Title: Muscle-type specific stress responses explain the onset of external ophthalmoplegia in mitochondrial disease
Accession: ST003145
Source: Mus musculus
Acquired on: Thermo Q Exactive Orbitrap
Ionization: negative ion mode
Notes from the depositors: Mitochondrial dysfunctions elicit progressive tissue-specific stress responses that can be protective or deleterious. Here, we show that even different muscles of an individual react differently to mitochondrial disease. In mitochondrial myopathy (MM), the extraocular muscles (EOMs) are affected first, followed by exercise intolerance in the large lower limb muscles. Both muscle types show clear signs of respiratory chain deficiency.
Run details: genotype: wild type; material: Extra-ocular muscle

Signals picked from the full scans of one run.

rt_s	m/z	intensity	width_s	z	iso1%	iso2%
465	199.171	2.3e5	42	-	-	-
466	72.009	1.9e5	38	-	-	-
467	803.239	1.0e6	13	1	39	-
467	136.028	5.0e5	16	-	-	-
468	59.464	4.7e5	7	-	-	-
468	162.077	3.0e5	29	-	-	-
468	66.770	1.9e5	14	-	-	-
469	268.070	1.4e6	22	-	-	-
469	132.030	4.8e5	14	-	-	-
471	163.061	2.5e6	21	-	-	-
471	150.040	2.9e5	13	-	-	-
473	148.044	4.9e6	13	-	-	-
474	89.002	1.7e5	9	-	-	-
476	137.036	4.1e6	16	-	-	-
476	60.990	1.4e6	6	-	-	-
476	164.065	1.9e5	15	-	-	-
478	60.022	2.1e5	7	-	-	-
479	86.025	2.2e5	20	-	-	-
480	467.118	8.2e5	14	-	-	-
480	213.078	2.9e5	85	-	-	-
480	201.042	2.7e5	7	-	-	-
480	93.046	2.5e5	10	-	-	-
480	199.170	1.9e5	9	-	-	-
481	138.039	3.3e5	12	-	-	-
482	399.083	3.7e5	7	-	-	-
482	269.248	2.7e5	15	-	-	-
483	61.005	5.5e6	5	-	-	-
483	391.065	7.1e5	15	-	-	-
483	73.030	1.8e5	13	-	-	-
484	230.103	3.0e5	20	-	-	-
486	383.047	4.5e5	13	-	-	-
490	60.981	5.9e6	5	-	-	-
491	152.996	5.0e5	5	-	-	-
494	171.066	9.2e5	15	-	-	-
494	175.073	2.7e5	21	-	-	-
494	259.130	2.1e5	9	-	-	-
495	351.071	3.9e5	13	-	-	-
495	428.142	2.4e5	12	-	-	-
495	117.020	2.1e5	16	-	-	-
496	154.051	2.7e5	9	-	-	-
497	419.107	4.1e5	14	-	-	-
497	169.098	2.4e5	13	-	-	-
497	173.057	2.3e5	7	-	-	-
498	60.988	1.5e6	10	-	-	-
498	136.040	8.8e5	13	-	-	-
498	190.036	3.4e5	59	-	-	-
498	111.009	2.4e5	57	-	-	-
500	73.030	2.3e5	14	-	-	-
500	143.071	2.3e5	13	-	-	-
501	303.060	4.5e5	7	-	-	-
502	152.996	2.0e6	14	-	-	-
502	93.046	3.8e5	18	-	-	-
502	155.012	2.8e5	12	-	-	-
503	152.023	6.3e5	12	-	-	-
503	201.077	2.3e5	22	-	-	-
504	343.053	4.1e5	19	-	-	-
505	163.061	3.7e6	15	1	8	-
505	187.098	1.3e6	30	-	-	-
505	93.035	1.5e5	15	-	-	-
507	61.006	3.6e6	5	-	-	-
507	60.022	2.4e5	10	-	-	-
507	199.170	2.1e5	21	-	-	-
509	222.098	4.3e5	22	-	-	-
509	213.078	2.2e5	9	-	-	-
510	86.025	3.0e5	19	-	-	-
511	196.029	2.4e5	9	-	-	-
512	105.020	1.0e6	16	-	-	-
512	62.013	2.8e5	28	-	-	-
512	269.248	2.3e5	9	-	-	-
512	99.009	1.6e5	11	-	-	-
514	129.092	2.1e5	22	-	-	-
515	242.078	3.7e6	14	1	11	-
515	149.046	4.0e5	28	-	-	-
516	72.009	1.6e5	7	-	-	-
518	213.078	2.2e5	12	-	-	-
522	60.981	5.3e6	8	-	-	-
522	243.062	1.1e6	13	-	-	-
524	60.988	1.8e6	6	-	-	-
524	119.035	2.6e5	26	-	-	-
526	179.056	4.8e5	28	-	-	-
526	156.013	4.0e5	37	-	-	-
526	205.083	2.1e5	9	-	-	-
528	72.009	2.0e5	12	-	-	-
529	272.944	4.6e5	21	-	-	-
530	142.917	4.6e5	15	-	-	-
530	233.078	4.0e5	14	-	-	-
530	117.020	2.5e5	14	-	-	-
530	164.072	1.8e5	7	-	-	-
531	80.917	8.8e5	21	-	-	-
531	270.946	4.4e5	20	-	-	-
532	61.006	4.8e6	5	-	-	-
532	315.002	2.9e5	7	-	-	-
534	166.054	1.5e6	86	-	-	-
534	78.919	1.0e6	16	-	-	-
534	169.850	2.0e5	9	-	-	-
535	140.919	4.1e5	19	-	-	-
536	313.004	2.9e5	9	-	-	-
536	171.139	2.2e5	20	-	-	-
537	60.998	2.0e6	10	-	-	-
537	60.930	4.1e5	15	-	-	-
